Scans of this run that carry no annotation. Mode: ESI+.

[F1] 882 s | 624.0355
393.968	3
455.981	4
475.991	3
477.989	5
540.007	13
558.017	5
622.028	100

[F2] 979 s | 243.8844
114.958	11
124.088	100
134.100	14
148.084	16
160.889	18
161.977	12
165.113	16
202.866	18
210.880	21
230.869	15

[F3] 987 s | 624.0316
475.993	3
477.988	5
540.005	12
558.017	4
622.029	100

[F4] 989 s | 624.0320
393.972	4
475.991	3
477.989	5
540.005	12
558.016	5
622.028	100
624.033	3

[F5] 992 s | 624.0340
477.990	5
540.006	12
558.014	3
622.029	100

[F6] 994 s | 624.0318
477.989	5
540.005	12
558.015	4
622.028	100

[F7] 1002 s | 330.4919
172.862	73
190.871	100
200.868	23
202.870	24
208.883	28
218.870	27
219.876	14
226.890	17
236.875	25
246.862	27

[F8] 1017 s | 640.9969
393.989	33
398.962	38
458.348	30
460.254	30
478.196	30
491.789	30
582.030	30
602.028	100
603.023	31
637.988	33

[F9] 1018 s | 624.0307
477.989	5
540.004	12
558.016	4
622.028	100

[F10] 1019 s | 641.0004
234.050	56
424.337	60
445.301	62
450.765	55
472.330	59
582.032	55
583.011	73
602.026	89
603.025	100
622.041	58

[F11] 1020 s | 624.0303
477.987	4
540.004	11
558.014	3
622.029	100

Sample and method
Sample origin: Mus musculus
Acquired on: maXis
Preparation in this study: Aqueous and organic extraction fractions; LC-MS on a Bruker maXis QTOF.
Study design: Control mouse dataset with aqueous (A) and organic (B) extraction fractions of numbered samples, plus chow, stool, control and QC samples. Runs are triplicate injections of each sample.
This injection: extract: aqueous
Project: Mouse dataset
